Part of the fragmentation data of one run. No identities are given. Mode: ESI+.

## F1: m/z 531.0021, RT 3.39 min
strong (>30%): 337.304 449.091 487.145 513.435 522.702
medium (5-30%): 171.083 177.178 265.290 283.211 381.355 446.055 446.968 487.814 495.536

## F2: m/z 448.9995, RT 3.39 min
strong (>30%): 393.087
medium (5-30%): 128.954 232.116 337.023
weak (<5%): 92.004 182.826 228.151 254.088 291.238 310.204 310.874 329.281

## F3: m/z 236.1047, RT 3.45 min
strong (>30%): 236.105
medium (5-30%): 97.089 178.063 219.102
weak (<5%): 114.091 118.087 138.128 150.032 177.055 179.107 190.063 194.058 218.093 218.120

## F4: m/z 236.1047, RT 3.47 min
strong (>30%): 218.092 219.033
medium (5-30%): 97.058 159.066 178.055 179.077
weak (<5%): 68.023 149.025 166.107 176.124 217.174

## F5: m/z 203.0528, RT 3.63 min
strong (>30%): 203.053
weak (<5%): 102.091 116.053 128.954 129.912 155.047

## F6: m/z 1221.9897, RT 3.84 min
strong (>30%): 393.308 928.243 952.801 1182.418 1186.524 1204.037 1204.659
medium (5-30%): 698.373 801.328 883.621 1017.326 1138.235 1188.558

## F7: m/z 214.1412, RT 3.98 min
strong (>30%): 139.132 196.157 197.121
medium (5-30%): 95.042 124.137 154.112 156.136 158.044 172.104 178.077 179.144 184.179 186.167 195.143

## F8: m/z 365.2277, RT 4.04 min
strong (>30%): 174.137 347.214
medium (5-30%): 156.044 190.071 194.927 232.221 239.267 263.090 283.171 307.114 319.343 321.223 348.146 349.405

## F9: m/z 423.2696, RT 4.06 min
strong (>30%): 405.153 406.194 414.657
medium (5-30%): 295.234 322.856 329.264 339.331 347.267 363.216 365.218 366.157 379.231 388.284 415.452

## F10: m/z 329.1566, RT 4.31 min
strong (>30%): 197.123 255.142
medium (5-30%): 122.996 137.013 139.055 181.064 183.069 195.077 253.015 269.288 311.238
weak (<5%): 237.171 239.147 251.176

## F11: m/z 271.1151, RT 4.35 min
strong (>30%): 113.033 138.962 197.015 239.049 253.078
medium (5-30%): 101.060 136.998 141.086 170.014 171.014 181.136 183.053 211.128 225.138

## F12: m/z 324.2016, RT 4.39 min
strong (>30%): 306.306 307.205
medium (5-30%): 171.049 193.106 237.256 238.770 250.176 264.041 265.282 267.246 282.953 288.244 289.272 305.343

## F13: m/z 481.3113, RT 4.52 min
strong (>30%): 369.288 387.396 405.338 423.289 463.195 464.487 473.247
medium (5-30%): 123.129 156.997 181.086 353.235 421.316 435.274 445.539

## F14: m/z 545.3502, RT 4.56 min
strong (>30%): 195.169 323.151 446.276 460.249 483.344 487.394 502.193 503.060 510.391 527.015 528.167 533.396 536.594
medium (5-30%): 311.015

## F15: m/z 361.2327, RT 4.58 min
strong (>30%): 92.874 174.158 221.159 330.250

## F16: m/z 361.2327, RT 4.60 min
strong (>30%): 343.221 344.145
medium (5-30%): 205.187 237.031 270.164 271.254 302.909 307.115 308.262 314.939 317.309 319.032 324.717 326.248

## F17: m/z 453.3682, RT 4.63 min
strong (>30%): 210.136 227.156 435.367
medium (5-30%): 226.101 244.231 417.396 436.358
weak (<5%): 208.165 418.336

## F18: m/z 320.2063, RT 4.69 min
strong (>30%): 285.120 302.325 303.177
medium (5-30%): 97.076 112.983 136.927 167.152 185.131 227.127 233.126 235.181 245.095 264.146 284.298

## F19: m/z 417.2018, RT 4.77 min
strong (>30%): 285.047 381.192 399.241 400.281
medium (5-30%): 211.118 237.196 243.297 307.218 329.170 343.185 355.256 357.152 359.240 372.976

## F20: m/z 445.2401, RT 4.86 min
strong (>30%): 180.988 195.005 253.145 311.172 313.259 371.205 385.306 429.056
medium (5-30%): 137.035 183.067 239.113 255.148 427.439 436.813

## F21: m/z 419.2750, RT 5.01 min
strong (>30%): 127.092 275.241 292.273 335.222 361.432 373.355 401.260
medium (5-30%): 85.056 149.013 296.255 320.263 325.307 327.269 402.218

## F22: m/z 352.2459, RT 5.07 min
strong (>30%): 152.129 194.235 224.161 293.283 294.295 317.290 320.188 334.276 335.359
medium (5-30%): 222.046 238.083 270.294 295.277 305.356

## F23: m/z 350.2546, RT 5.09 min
strong (>30%): 292.258 332.318
medium (5-30%): 135.966 192.067 204.179 210.092 224.179 250.077 254.202 276.270 290.208 315.256 318.371 333.296

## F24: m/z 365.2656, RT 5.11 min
strong (>30%): 320.188 347.306
medium (5-30%): 211.074 291.277 292.245 305.231 307.118 330.336 348.383
weak (<5%): 249.165 277.158 289.295 335.248 337.255

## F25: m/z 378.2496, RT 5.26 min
strong (>30%): 292.248 360.329 361.254
medium (5-30%): 179.010 207.181 220.111 238.219 246.155 264.196 302.226 315.304 320.263 343.140
weak (<5%): 141.022

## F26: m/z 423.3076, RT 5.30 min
strong (>30%): 347.275 365.349 378.290 405.417 406.402
medium (5-30%): 123.055 135.144 213.213 215.080 292.243 311.372 329.195 363.254 414.839

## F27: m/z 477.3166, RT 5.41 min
strong (>30%): 378.394 401.410 419.338 459.436 460.383
medium (5-30%): 213.027 251.202 269.257 365.232 365.881 383.322 442.364 458.755 469.100

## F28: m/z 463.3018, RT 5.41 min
strong (>30%): 128.954 153.974 171.150 172.154 214.973 298.239 305.800
medium (5-30%): 112.143 272.218 345.416 346.935 401.019 424.811

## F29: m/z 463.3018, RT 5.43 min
strong (>30%): 405.430 445.301 446.314
medium (5-30%): 123.147 255.285 257.041 364.449 369.434 375.331 381.267 387.163 403.287 419.296 455.289

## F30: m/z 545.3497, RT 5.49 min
strong (>30%): 471.287 487.332 513.270 527.276 528.015 536.368
medium (5-30%): 295.270 321.165 375.795 413.161 425.316 483.194 484.685 485.314

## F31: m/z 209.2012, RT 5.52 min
strong (>30%): 123.009 149.035 191.076
medium (5-30%): 121.082 135.123 151.131 153.003 163.131 167.117 167.948 173.075 192.035
weak (<5%): 113.108 165.081

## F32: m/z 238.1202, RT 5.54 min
strong (>30%): 156.059 180.140 203.092 220.101 221.095
medium (5-30%): 185.128 192.077 196.116 202.105 219.212
weak (<5%): 168.220 177.222 182.133 195.109

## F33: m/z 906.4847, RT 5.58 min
strong (>30%): 743.451
medium (5-30%): 671.456 689.523 707.431 725.450 888.664
weak (<5%): 321.127 423.350 569.240 605.649 653.489 819.707 871.682 889.596

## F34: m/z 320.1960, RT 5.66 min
strong (>30%): 237.112 264.102 302.172 303.230
medium (5-30%): 99.127 115.056 163.104 164.109 195.051 246.155 263.152 275.199 279.148 285.156

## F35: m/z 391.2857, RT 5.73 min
strong (>30%): 289.192 292.206 373.297
medium (5-30%): 148.923 167.029 279.131 307.296 374.273
weak (<5%): 113.112

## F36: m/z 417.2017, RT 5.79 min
strong (>30%): 332.258 343.234 372.365 399.283 400.351
medium (5-30%): 126.057 169.090 208.173 327.295 340.297 356.225 359.376 364.242 398.343

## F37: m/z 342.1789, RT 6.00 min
strong (>30%): 91.084 92.075 307.254 324.327 325.318
medium (5-30%): 109.116 219.208 236.216 244.128 254.227 285.287 300.325 306.375 309.957

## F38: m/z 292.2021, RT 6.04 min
strong (>30%): 257.163 274.204 275.192
medium (5-30%): 156.018 170.054 209.069 239.138 273.279
weak (<5%): 153.120 159.146 163.133 180.174 198.133 256.115

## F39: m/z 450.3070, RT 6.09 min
strong (>30%): 292.202 391.271 392.276
medium (5-30%): 98.926 111.110 156.830 256.167 307.212 308.215 363.121 374.264 383.658 394.091 450.301

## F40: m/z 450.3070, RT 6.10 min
strong (>30%): 392.305 394.092
medium (5-30%): 390.299 391.305 393.063 432.412 433.259
weak (<5%): 292.121 374.384 387.303 405.218 414.353 442.093 450.301

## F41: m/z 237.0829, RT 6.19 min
strong (>30%): 194.968 219.069
medium (5-30%): 114.965
weak (<5%): 148.972 177.122 179.110 191.111 201.084 220.178

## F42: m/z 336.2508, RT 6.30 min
strong (>30%): 252.213 318.252
medium (5-30%): 164.130 278.216 280.215 291.352 293.697 300.358 301.153 308.370 319.290
weak (<5%): 169.088 223.242 234.080

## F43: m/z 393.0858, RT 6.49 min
strong (>30%): 292.154 293.173 337.010
weak (<5%): 348.262 374.324 375.251

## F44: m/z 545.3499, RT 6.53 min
strong (>30%): 369.330 429.262 471.364 485.380 486.397 487.248 510.356 527.267 528.299
medium (5-30%): 353.229 357.246 372.334 407.286 483.335

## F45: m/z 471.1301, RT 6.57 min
strong (>30%): 413.465 453.363
medium (5-30%): 195.103 281.315 311.204 369.323 386.303 393.287 397.264 411.337 412.356 415.294 426.508 454.347

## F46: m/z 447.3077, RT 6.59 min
strong (>30%): 141.104 289.084 307.222 348.337 389.306
medium (5-30%): 99.087 167.063 333.243 376.349 387.249 411.327 429.250 430.233 431.204

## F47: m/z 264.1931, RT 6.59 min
strong (>30%): 264.194
medium (5-30%): 149.060 150.063 183.081 246.185
weak (<5%): 165.070 184.084 189.091 190.083 190.097 201.127 217.123 222.976 232.134

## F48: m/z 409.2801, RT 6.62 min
strong (>30%): 292.203
medium (5-30%): 103.947 128.954 140.142 145.865 181.086 196.133 208.174 229.223 277.139 309.725 321.206 335.185 349.203

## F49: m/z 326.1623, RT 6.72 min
strong (>30%): 219.049 243.149 308.221 309.169
medium (5-30%): 141.129 208.191 225.145 252.120 281.221 284.306 290.266 291.261 298.240 307.267

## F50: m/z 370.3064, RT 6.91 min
strong (>30%): 334.236
medium (5-30%): 127.109 128.953 194.137 195.036 332.218
weak (<5%): 118.099 338.970

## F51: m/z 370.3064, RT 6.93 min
strong (>30%): 334.245 352.239 353.197
medium (5-30%): 195.016 254.165 268.874 294.243 296.367 310.272 311.232 312.283 313.227 326.187 329.143

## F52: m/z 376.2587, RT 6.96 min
strong (>30%): 293.174 302.177 358.279
medium (5-30%): 209.165 292.208 319.111 320.110
weak (<5%): 275.226 277.186

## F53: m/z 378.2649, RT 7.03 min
strong (>30%): 293.206 294.205 303.215 359.263
medium (5-30%): 209.072 210.099 295.177 302.229 304.282 360.285
weak (<5%): 276.194

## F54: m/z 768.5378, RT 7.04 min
strong (>30%): 463.222 465.236 485.203 670.476
medium (5-30%): 130.940 154.104 215.155 244.196 253.124 409.885 479.566 497.876 660.315

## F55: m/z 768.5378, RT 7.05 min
strong (>30%): 465.294 485.199 751.561
medium (5-30%): 376.365 393.350 463.269 505.360 627.557 670.584 700.271 706.551 711.262 733.506 750.508

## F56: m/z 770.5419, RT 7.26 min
strong (>30%): 395.381 465.291 466.427 485.338 487.350 509.356 685.287 710.450 752.779 753.570
medium (5-30%): 459.900 629.712 683.452 712.036

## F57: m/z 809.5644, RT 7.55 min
strong (>30%): 434.230
medium (5-30%): 376.255 433.354 529.417 627.478 712.662 724.147 725.257 756.959 774.051 788.843 791.419 792.442 793.137

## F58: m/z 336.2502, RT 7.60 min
strong (>30%): 318.227
medium (5-30%): 252.153 300.263 319.214
weak (<5%): 234.166 278.250 301.178 304.266

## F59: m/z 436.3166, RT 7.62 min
strong (>30%): 376.274 377.295
medium (5-30%): 378.297 418.383 419.359
weak (<5%): 334.302 354.088 372.319 390.404 400.359 417.489

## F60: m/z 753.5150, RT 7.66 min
strong (>30%): 376.260 377.263 378.266
weak (<5%): 115.040 141.183 150.078 235.151 261.959 362.376 369.457 392.363 398.358 497.350 531.282

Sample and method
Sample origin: Homo sapiens
Instrument: LTQ Orbitrap Velos
Study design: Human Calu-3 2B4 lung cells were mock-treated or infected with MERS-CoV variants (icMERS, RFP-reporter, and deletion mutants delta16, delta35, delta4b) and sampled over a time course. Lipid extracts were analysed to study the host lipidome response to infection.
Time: 24 hours
Material: Calu-3 2B4 cells
Treatment: MERS-CoV delta35 mutant infection
Method: lipidomics, positive mode
Title: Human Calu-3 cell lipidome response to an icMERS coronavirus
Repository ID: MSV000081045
